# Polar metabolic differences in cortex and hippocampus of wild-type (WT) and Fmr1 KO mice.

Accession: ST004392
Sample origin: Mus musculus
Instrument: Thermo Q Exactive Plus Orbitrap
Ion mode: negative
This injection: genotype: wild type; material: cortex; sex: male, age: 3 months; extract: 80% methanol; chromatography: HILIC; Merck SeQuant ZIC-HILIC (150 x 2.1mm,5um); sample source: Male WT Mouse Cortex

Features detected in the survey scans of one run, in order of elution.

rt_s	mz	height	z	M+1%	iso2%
790	91.029	3.4e5	-	-	-
790	122.035	3.3e5	-	-	-
790	121.040	3.1e5	-	-	-
790	134.035	2.9e5	-	-	-
790	163.062	2.7e5	-	-	-
790	157.051	2.6e5	-	-	-
790	136.050	2.5e5	-	-	-
790	92.024	2.4e5	-	-	-
790	133.051	2.4e5	-	-	-
790	82.028	2.0e5	-	-	-
790	147.067	1.6e5	-	-	-
790	162.066	1.6e5	-	-	-
790	149.046	1.4e5	-	-	-
790	123.055	1.4e5	-	-	-
790	124.050	1.3e5	-	-	-
790	107.024	1.3e5	-	-	-
790	173.046	1.3e5	-	-	-
790	202.073	1.2e5	-	-	-
790	119.024	1.2e5	-	-	-
790	93.008	1.1e5	-	-	-
790	110.035	1.0e5	-	-	-
790	82.040	1.0e5	-	-	-
790	146.035	1.0e5	-	-	-
790	161.046	1.0e5	-	-	-
790	133.040	9.9e4	-	-	-
790	125.034	9.0e4	-	-	-
790	81.044	8.8e4	-	-	-
790	190.073	8.7e4	-	-	-
790	154.061	8.5e4	-	-	-
790	214.073	8.0e4	-	-	-
790	183.067	6.6e4	-	-	-
790	152.045	6.5e4	-	-	-
790	184.062	6.4e4	-	-	-
790	134.071	6.4e4	-	-	-
790	135.055	6.3e4	-	-	-
790	138.066	6.2e4	-	-	-
790	160.062	6.2e4	-	-	-
790	166.061	6.0e4	-	-	-
790	108.055	5.9e4	-	-	-
790	191.057	5.8e4	-	-	-
790	114.018	5.8e4	-	-	-
790	99.019	5.6e4	-	-	-
790	135.030	5.5e4	-	-	-
790	205.072	5.5e4	-	-	-
790	159.030	5.3e4	-	-	-
790	113.034	5.2e4	-	-	-
790	140.045	5.1e4	-	-	-
790	138.030	5.1e4	-	-	-
790	139.050	4.6e4	-	-	-
790	96.055	4.5e4	-	-	-
790	151.050	4.3e4	-	-	-
790	111.055	4.2e4	-	-	-
790	176.082	4.0e4	-	-	-
790	135.067	3.7e4	-	-	-
791	118.040	2.9e5	-	-	-
791	121.051	2.9e5	-	-	-
791	120.056	2.8e5	-	-	-
791	130.040	2.7e5	-	-	-
791	171.067	2.7e5	-	-	-
791	105.045	2.4e5	-	-	-
791	90.008	2.3e5	-	-	-
791	175.062	1.9e5	-	-	-
791	159.066	1.9e5	-	-	-
791	186.078	1.6e5	-	-	-
791	187.062	1.5e5	-	-	-
791	189.077	1.5e5	-	-	-
791	150.066	1.4e5	-	-	-
791	160.051	1.4e5	-	-	-
791	146.071	1.2e5	-	-	-
791	144.056	1.2e5	-	-	-
791	172.062	1.2e5	-	-	-
791	177.077	1.2e5	-	-	-
791	198.078	1.2e5	-	-	-
791	116.024	1.0e5	-	-	-
791	137.035	1.0e5	-	-	-
791	201.077	9.8e4	-	-	-
791	164.046	9.5e4	-	-	-
791	210.078	9.0e4	-	-	-
791	216.089	8.8e4	-	-	-
791	120.019	6.9e4	-	-	-
791	150.030	6.9e4	-	-	-
791	174.066	6.7e4	-	-	-
791	225.089	6.6e4	-	-	-
791	212.094	6.3e4	-	-	-
791	228.089	6.3e4	-	-	-
791	123.019	6.0e4	-	-	-
791	161.082	5.8e4	-	-	-
791	229.084	5.6e4	-	-	-
791	97.039	5.5e4	-	-	-
791	158.035	5.5e4	-	-	-
791	200.093	5.5e4	-	-	-
791	127.050	5.3e4	-	-	-
791	255.100	5.3e4	-	-	-
791	193.072	4.9e4	-	-	-
791	176.046	4.8e4	-	-	-
791	242.104	4.7e4	-	-	-
791	213.089	4.7e4	-	-	-
791	243.100	4.4e4	-	-	-
791	230.104	4.2e4	-	-	-
791	237.089	4.2e4	-	-	-
791	226.073	4.1e4	-	-	-
791	239.105	3.8e4	-	-	-
791	241.084	3.8e4	-	-	-
791	232.084	3.7e4	-	-	-
792	195.086	3.2e5	1	6	-
792	315.045	6.1e4	-	-	-
792	213.084	5.5e4	-	-	-
793	271.081	5.5e4	-	-	-
794	88.039	2.9e5	-	-	-
794	175.024	2.2e5	-	-	-
794	156.077	1.4e5	-	-	-
794	253.077	4.5e4	-	-	-
794	211.060	4.1e4	-	-	-
795	369.198	2.3e5	1	14	-
795	293.063	1.6e5	1	8	-
795	174.101	7.1e4	-	-	-
797	112.050	2.9e5	-	-	-
797	143.107	2.6e5	-	-	-
797	178.059	2.0e5	-	-	-
797	235.079	1.2e5	-	-	-
797	145.061	5.0e4	-	-	-
797	233.924	4.0e4	-	-	-
798	229.062	5.2e4	-	-	-
798	301.051	4.7e4	-	-	-
798	391.180	4.7e4	-	-	-
800	131.035	1.9e5	-	-	-
800	116.024	4.9e4	-	-	-
800	146.035	4.8e4	-	-	-
800	119.024	4.8e4	-	-	-
800	196.062	4.2e4	-	-	-
800	258.157	6.5e4	-	-	-
803	134.046	1.3e5	-	-	-
804	135.044	3.8e4	-	-	-
805	121.040	2.5e5	-	-	-
805	124.006	2.1e5	-	-	-
805	145.051	1.9e5	-	-	-
807	78.958	3.9e5	-	-	-
807	162.959	5.9e4	-	-	-
807	133.040	5.6e4	-	-	-
807	202.073	5.1e4	-	-	-
811	166.053	3.1e5	-	-	-
811	130.086	2.0e5	-	-	-
811	131.035	1.1e5	-	-	-
811	175.062	8.7e4	-	-	-
811	172.062	5.6e4	-	-	-
811	103.058	3.6e4	-	-	-
813	145.051	1.8e5	-	-	-
813	184.062	4.1e4	-	-	-
814	292.892	5.1e4	-	-	-
819	129.091	2.1e5	-	-	-
819	235.953	4.1e4	-	-	-
820	112.050	3.3e5	-	-	-
820	121.028	2.8e5	-	-	-
820	162.959	8.5e4	-	-	-
821	187.119	6.4e4	-	-	-
826	196.928	4.8e4	-	-	-
826	286.912	3.9e4	-	-	-
826	103.039	3.6e4	-	-	-
827	187.062	9.4e4	-	-	-
827	198.078	7.3e4	-	-	-
827	190.073	6.1e4	-	-	-
827	135.055	5.0e4	-	-	-
827	192.919	5.0e4	-	-	-
827	127.050	4.6e4	-	-	-
827	196.062	4.4e4	-	-	-
827	134.071	4.0e4	-	-	-
827	138.030	3.8e4	-	-	-
827	133.059	3.6e4	-	-	-
829	83.024	3.5e5	-	-	-
829	122.035	3.1e5	-	-	-
829	148.051	3.1e5	-	-	-
829	131.035	3.0e5	-	-	-
829	91.029	2.8e5	-	-	-
829	134.035	2.6e5	-	-	-
829	163.062	2.5e5	-	-	-
829	121.051	2.3e5	-	-	-
829	136.051	2.3e5	-	-	-
829	118.040	2.0e5	-	-	-
829	92.024	2.0e5	-	-	-
829	105.045	2.0e5	-	-	-
829	157.051	2.0e5	-	-	-
829	159.067	1.7e5	-	-	-
829	175.062	1.6e5	-	-	-
829	107.024	1.5e5	-	-	-
829	150.066	1.5e5	-	-	-
829	108.019	1.4e5	-	-	-
829	186.078	1.3e5	-	-	-
829	149.046	1.3e5	-	-	-
829	124.050	1.2e5	-	-	-
829	110.035	1.2e5	-	-	-
829	162.066	1.2e5	-	-	-
829	93.008	1.1e5	-	-	-
829	202.073	1.1e5	-	-	-
829	95.024	1.1e5	-	-	-
829	172.062	1.1e5	-	-	-
829	161.046	1.0e5	-	-	-
829	189.077	1.0e5	-	-	-
829	119.024	9.8e4	-	-	-
829	160.051	9.8e4	-	-	-
829	177.077	9.7e4	-	-	-
829	137.035	9.6e4	-	-	-
829	173.046	9.6e4	-	-	-
829	146.071	9.2e4	-	-	-
829	216.089	9.1e4	-	-	-
829	133.040	8.8e4	-	-	-
829	152.046	8.3e4	-	-	-
829	125.034	8.2e4	-	-	-
829	146.035	8.1e4	-	-	-
829	138.066	6.9e4	-	-	-
829	174.066	6.8e4	-	-	-
829	166.061	6.8e4	-	-	-
829	116.024	6.8e4	-	-	-
829	158.046	6.3e4	-	-	-
829	150.030	6.0e4	-	-	-
829	123.019	6.0e4	-	-	-
829	108.055	5.8e4	-	-	-
829	139.050	5.8e4	-	-	-
829	113.034	5.3e4	-	-	-
829	191.057	5.2e4	-	-	-
829	120.019	5.2e4	-	-	-
829	174.078	5.1e4	-	-	-
829	135.030	5.0e4	-	-	-
829	188.057	4.6e4	-	-	-
829	94.003	4.6e4	-	-	-
829	172.051	4.5e4	-	-	-
829	96.055	4.4e4	-	-	-
829	225.089	4.4e4	-	-	-
829	119.060	4.4e4	-	-	-
829	169.051	4.4e4	-	-	-
829	79.029	4.0e4	-	-	-
829	183.067	3.9e4	-	-	-
829	135.019	3.9e4	-	-	-
829	200.057	3.8e4	-	-	-
829	151.061	3.8e4	-	-	-
829	200.093	3.8e4	-	-	-
829	158.071	3.6e4	-	-	-
830	143.107	2.8e5	-	-	-
832	99.019	4.8e4	-	-	-
833	131.035	1.6e5	-	-	-
833	184.062	5.4e4	-	-	-
833	214.073	4.7e4	-	-	-
836	208.934	8.6e4	-	-	-
836	152.926	4.7e4	-	-	-
838	78.958	3.6e5	-	-	-
839	143.107	2.7e5	-	-	-
840	674.885	3.7e4	-	-	-
843	131.035	1.2e5	-	-	-
843	114.932	8.0e4	-	-	-
843	146.035	4.2e4	-	-	-
845	166.053	3.2e5	-	-	-
845	639.260	3.9e4	-	-	-
845	674.772	3.8e4	-	-	-
846	607.245	6.1e4	-	-	-
846	254.982	4.2e4	-	-	-
848	639.153	6.0e4	-	-	-
849	145.051	3.7e5	-	-	-
849	131.035	2.7e5	-	-	-
849	130.040	2.5e5	-	-	-
849	120.056	2.0e5	-	-	-
849	133.051	1.9e5	-	-	-
849	147.067	1.3e5	-	-	-
849	160.051	1.3e5	-	-	-
849	186.078	1.2e5	-	-	-
849	187.062	1.2e5	-	-	-
849	189.077	1.2e5	-	-	-
849	162.066	1.1e5	-	-	-
849	149.046	9.8e4	-	-	-
849	202.073	9.7e4	-	-	-
849	172.062	9.7e4	-	-	-
849	173.046	9.7e4	-	-	-
849	119.024	9.3e4	-	-	-
849	144.056	9.1e4	-	-	-
849	124.050	8.8e4	-	-	-
849	146.071	8.7e4	-	-	-
849	146.035	8.6e4	-	-	-
849	133.040	8.4e4	-	-	-
849	164.046	7.6e4	-	-	-
849	201.077	7.1e4	-	-	-
849	135.055	6.6e4	-	-	-
849	190.073	6.5e4	-	-	-
849	228.089	6.4e4	-	-	-
849	216.089	6.0e4	-	-	-
849	99.019	4.7e4	-	-	-
849	139.050	4.6e4	-	-	-
849	212.094	4.6e4	-	-	-
849	225.089	4.5e4	-	-	-
849	200.093	4.4e4	-	-	-
849	176.046	4.4e4	-	-	-
849	150.030	4.0e4	-	-	-
849	108.055	4.0e4	-	-	-
849	255.100	4.0e4	-	-	-
849	210.931	3.9e4	-	-	-
849	191.057	3.8e4	-	-	-
851	639.312	4.1e4	-	-	-
851	639.205	3.8e4	-	-	-
854	96.968	3.8e5	-	-	-
854	78.958	3.7e5	-	-	-
854	166.053	3.5e5	-	-	-
855	109.039	3.2e5	1	5	-
855	112.050	2.9e5	-	-	-
855	131.035	1.8e5	-	-	-
855	198.078	5.8e4	-	-	-
858	411.090	4.0e4	-	-	-
859	94.992	1.7e5	-	-	-
861	78.958	3.5e5	-	-	-
861	121.028	3.3e5	-	-	-
861	143.107	2.7e5	-	-	-
861	130.086	2.0e5	-	-	-
861	674.829	4.6e4	-	-	-
862	96.968	3.8e5	-	-	-
862	129.091	2.0e5	-	-	-
865	145.051	2.0e5	-	-	-
865	131.035	1.4e5	-	-	-
865	124.050	7.7e4	-	-	-
865	152.046	4.1e4	-	-	-
865	150.030	3.9e4	-	-	-
867	216.089	4.0e4	-	-	-
867	108.055	3.8e4	-	-	-
868	143.107	2.8e5	-	-	-
868	160.051	8.1e4	-	-	-
868	184.062	3.9e4	-	-	-
870	116.927	2.1e5	-	-	-
870	174.066	3.9e4	-	-	-
871	166.053	3.2e5	-	-	-
873	232.924	2.4e5	-	-	-
873	313.931	5.2e4	-	-	-
874	131.035	1.6e5	-	-	-
874	228.089	5.0e4	-	-	-
881	485.134	3.7e4	-	-	-
883	122.035	3.1e5	-	-	-
883	148.051	2.9e5	-	-	-
883	143.107	2.8e5	-	-	-
883	131.035	2.7e5	-	-	-
883	91.029	2.6e5	-	-	-
883	134.035	2.6e5	-	-	-
883	163.062	2.5e5	-	-	-
883	129.091	2.1e5	-	-	-
883	171.067	2.0e5	-	-	-
883	130.040	2.0e5	-	-	-
883	105.045	1.8e5	-	-	-
883	92.024	1.8e5	-	-	-
883	133.051	1.8e5	-	-	-
883	175.062	1.6e5	-	-	-
883	150.066	1.6e5	-	-	-
883	107.024	1.5e5	-	-	-
883	189.077	1.4e5	-	-	-
883	186.078	1.4e5	-	-	-
883	149.046	1.3e5	-	-	-
883	187.062	1.3e5	-	-	-
883	123.055	1.2e5	-	-	-
883	161.046	1.2e5	-	-	-
883	110.035	1.1e5	-	-	-
883	160.051	1.1e5	-	-	-
883	202.073	9.7e4	-	-	-
883	133.040	9.4e4	-	-	-
883	119.024	9.4e4	-	-	-
883	146.035	8.6e4	-	-	-
883	177.077	8.5e4	-	-	-
883	190.073	7.5e4	-	-	-
883	173.046	7.4e4	-	-	-
883	97.039	7.2e4	-	-	-
883	138.066	7.2e4	-	-	-
883	228.089	6.0e4	-	-	-
883	123.019	5.9e4	-	-	-
883	110.024	5.6e4	-	-	-
883	193.072	5.4e4	-	-	-
883	210.078	5.2e4	-	-	-
883	135.030	4.3e4	-	-	-
883	225.089	4.1e4	-	-	-
883	239.105	3.8e4	-	-	-
884	112.050	3.3e5	-	-	-
886	128.034	2.7e5	-	-	-
890	145.051	3.9e5	-	-	-
890	83.024	3.8e5	-	-	-
890	166.053	3.4e5	-	-	-
890	148.051	2.9e5	-	-	-
890	136.051	2.3e5	-	-	-
890	131.035	2.0e5	-	-	-
890	108.019	1.4e5	-	-	-
890	162.066	1.2e5	-	-	-
890	124.050	1.2e5	-	-	-
890	95.024	9.9e4	-	-	-
890	125.034	9.3e4	-	-	-
890	93.008	8.7e4	-	-	-
890	137.035	7.7e4	-	-	-
890	86.023	7.4e4	-	-	-
890	172.062	7.3e4	-	-	-
890	164.046	6.8e4	-	-	-
890	152.045	6.3e4	-	-	-
890	99.019	6.1e4	-	-	-
890	216.089	5.7e4	-	-	-
890	166.061	5.5e4	-	-	-
890	94.003	5.2e4	-	-	-
890	158.046	5.2e4	-	-	-
890	139.050	5.2e4	-	-	-
890	201.077	5.0e4	-	-	-
890	96.055	4.9e4	-	-	-
890	108.055	4.8e4	-	-	-
890	198.078	4.7e4	-	-	-
890	138.030	4.7e4	-	-	-
